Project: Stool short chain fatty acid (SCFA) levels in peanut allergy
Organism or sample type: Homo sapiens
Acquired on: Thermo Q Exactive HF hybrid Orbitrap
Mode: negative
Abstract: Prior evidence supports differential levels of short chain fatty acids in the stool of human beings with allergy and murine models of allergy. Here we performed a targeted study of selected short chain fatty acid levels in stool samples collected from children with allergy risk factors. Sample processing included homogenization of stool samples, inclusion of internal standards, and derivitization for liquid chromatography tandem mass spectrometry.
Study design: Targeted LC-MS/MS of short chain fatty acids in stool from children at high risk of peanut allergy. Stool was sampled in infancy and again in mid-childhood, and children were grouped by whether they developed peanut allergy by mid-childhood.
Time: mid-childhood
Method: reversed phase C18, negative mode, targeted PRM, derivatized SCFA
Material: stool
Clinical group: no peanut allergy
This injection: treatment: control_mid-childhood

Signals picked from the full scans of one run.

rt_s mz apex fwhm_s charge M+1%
356 265.084 2.9e4 13 - -
356 279.085 2.9e4 7 - -
356 228.052 2.8e4 4 - -
356 215.034 2.5e4 10 - -
356 181.051 2.4e4 3 - -
356 281.089 2.4e4 5 - -
356 162.049 2.3e4 14 - -
356 226.995 2.1e4 10 - -
356 290.101 2.1e4 3 - -
356 170.012 2.0e4 4 - -
357 313.117 2.4e4 6 - -
357 275.126 2.3e4 3 - -
357 173.023 2.0e4 5 - -
357 322.063 4.3e4 5 - -
357 208.934 3.4e4 31 - -
357 187.073 3.1e4 5 - -
357 168.989 3.1e4 52 - -
357 328.117 4.1e4 6 - -
357 342.132 3.4e4 4 - -
357 203.868 3.4e4 10 - -
357 317.100 3.1e4 8 - -
357 340.117 2.9e4 10 - -
357 304.105 2.8e4 24 - -
357 313.106 2.6e4 41 - -
357 171.030 2.5e4 12 - -
357 227.094 2.3e4 3 - -
357 267.074 2.2e4 3 - -
357 272.115 2.2e4 29 - -
357 185.067 2.1e4 7 - -
357 265.106 2.1e4 2 - -
357 152.001 2.0e4 3 - -
357 257.089 2.0e4 5 - -
357 295.106 1.9e4 3 - -
357 327.132 1.8e4 1 - -
358 154.942 3.7e4 13 - -
358 276.074 2.9e4 11 - -
358 325.117 2.6e4 2 - -
358 258.111 2.5e4 19 - -
358 187.073 2.4e4 5 - -
358 212.983 2.1e4 3 - -
358 206.076 2.1e4 3 - -
358 252.089 1.9e4 3 - -
358 286.095 2.6e4 6 - -
358 277.009 1.9e4 7 - -
358 212.979 3.8e4 75 - -
358 288.937 2.2e4 73 - -
359 216.830 2.5e4 70 - -
359 204.934 2.0e4 4 - -
359 307.856 2.8e4 40 - -
359 296.100 2.1e4 10 - -
359 326.101 1.7e4 5 - -
359 234.912 1.5e4 2 - -
359 249.111 2.0e4 1 - -
360 215.868 4.7e4 17 - -
360 182.921 2.8e4 5 - -
360 255.822 2.5e4 5 - -
360 257.819 2.5e4 5 - -
360 150.946 2.4e4 63 - -
360 271.921 1.7e4 5 - -
360 250.047 3.8e4 6 - -
360 305.064 2.3e4 6 - -
360 165.055 2.0e4 3 - -
360 275.880 1.9e4 2 - -
360 154.927 1.8e4 2 - -
360 160.892 1.4e4 2 - -
360 294.870 1.4e4 2 - -
360 300.902 1.3e4 2 - -
360 182.899 1.3e4 2 - -
361 282.073 2.3e4 3 - -
361 265.911 1.8e4 9 - -
361 188.912 1.3e4 2 - -
361 191.930 1.7e4 6 - -
361 246.886 2.1e4 5 - -
361 349.938 1.4e4 3 - -
362 171.030 2.4e4 1 - -
362 268.105 2.4e4 32 - -
362 288.122 2.1e4 9 - -
362 307.116 2.0e4 2 - -
362 332.111 1.8e4 6 - -
362 150.030 1.6e4 1 - -
362 212.982 1.6e4 2 - -
362 265.106 1.9e4 1 - -
362 172.071 1.9e4 8 - -
362 346.127 1.5e4 2 - -
362 232.944 1.4e4 3 - -
362 187.928 1.8e4 9 - -
362 326.137 1.6e4 2 - -
362 331.933 1.5e4 4 - -
363 154.927 1.6e4 1 - -
363 255.074 2.1e4 8 - -
363 296.090 1.9e4 2 - -
363 294.121 1.8e4 3 - -
364 314.137 1.9e4 4 - -
364 249.111 1.8e4 4 - -
364 290.101 1.5e4 4 - -
364 289.937 1.4e4 2 - -
364 294.085 2.6e4 5 - -
364 199.083 2.2e4 6 - -
364 163.025 2.2e4 3 - -
364 277.009 2.1e4 21 - -
364 339.132 2.1e4 11 - -
364 266.116 2.1e4 3 - -
364 243.074 2.0e4 5 - -
364 260.090 2.0e4 4 - -
364 326.101 1.9e4 2 - -
364 170.012 1.8e4 9 - -
364 199.047 1.8e4 4 - -
364 185.068 1.7e4 2 - -
364 156.077 1.6e4 2 - -
364 151.014 1.6e4 2 - -
364 197.046 1.6e4 3 - -
364 217.962 1.6e4 2 - -
364 191.931 1.9e4 5 - -
364 264.101 1.7e4 3 - -
364 228.099 1.5e4 3 - -
365 209.104 2.1e4 9 - -
365 257.958 1.5e4 4 - -
365 205.084 2.2e4 4 - -
365 161.055 2.1e4 6 - -
365 206.076 2.0e4 2 - -
365 222.078 2.0e4 4 - -
365 230.078 2.0e4 5 - -
365 252.089 1.9e4 7 - -
365 188.067 1.8e4 5 - -
365 244.120 1.7e4 3 - -
365 187.081 1.7e4 6 - -
365 346.127 1.6e4 2 - -
365 197.083 1.6e4 3 - -
365 228.062 1.5e4 1 - -
365 208.034 1.5e4 2 - -
365 362.876 2.3e4 28 - -
365 299.090 2.0e4 18 - -
365 232.944 1.7e4 5 - -
365 308.127 1.6e4 3 - -
365 241.892 2.1e4 34 - -
365 268.880 1.6e4 2 - -
366 355.127 1.7e4 4 - -
366 248.900 1.4e4 2 - -
366 208.063 1.5e4 4 - -
367 352.854 3.2e4 140 - -
367 342.132 1.9e4 19 - -
367 226.927 1.5e4 6 - -
367 331.933 1.4e4 3 - -
367 245.104 1.3e4 3 - -
367 197.058 1.3e4 2 - -
367 229.937 1.2e4 4 - -
367 191.931 2.0e4 2 - -
367 294.121 1.7e4 3 - -
367 332.112 1.6e4 4 - -
368 337.117 1.7e4 2 - -
368 238.058 1.7e4 5 - -
368 264.101 1.6e4 3 - -
368 260.090 1.6e4 2 - -
368 213.055 1.5e4 3 - -
368 182.093 1.4e4 3 - -
368 254.079 1.4e4 2 - -
368 228.963 1.4e4 2 - -
368 156.077 1.8e4 4 - -
368 217.092 1.8e4 4 - -
368 185.067 1.6e4 3 - -
369 271.921 1.6e4 5 - -
369 212.983 1.8e4 6 - -
369 248.900 1.5e4 2 - -
369 290.101 1.9e4 3 - -
369 178.081 1.9e4 2 - -
369 295.106 1.7e4 5 - -
369 277.094 1.7e4 5 - -
369 249.110 1.6e4 6 - -
369 257.958 1.6e4 2 - -
369 225.055 1.5e4 8 - -
369 208.036 1.4e4 2 - -
369 172.071 2.5e4 4 - -
370 163.897 1.5e4 4 - -
370 217.865 2.6e4 28 - -
370 247.924 1.9e4 27 - -
370 349.938 1.7e4 7 - -
370 234.912 1.6e4 12 - -
370 210.063 1.5e4 3 - -
370 159.981 1.4e4 3 - -
371 191.931 2.0e4 11 - -
371 265.890 1.4e4 2 - -
371 328.904 1.6e4 1 - -
371 174.050 1.4e4 3 - -
371 320.066 3.9e4 5 - -
371 255.822 2.9e4 23 - -
371 236.068 2.6e4 8 - -
371 265.106 1.6e4 2 - -
371 300.902 1.4e4 3 - -
371 159.893 1.3e4 3 - -
372 398.082 2.3e4 4 - -
372 187.081 2.0e4 10 - -
372 152.001 2.0e4 13 - -
372 215.034 2.0e4 14 - -
372 266.883 1.7e4 10 - -
372 208.063 1.6e4 9 - -
372 217.962 1.6e4 8 - -
372 171.933 1.5e4 2 - -
372 174.030 3.1e4 9 - -
372 189.089 2.5e4 29 - -
372 227.094 2.4e4 9 - -
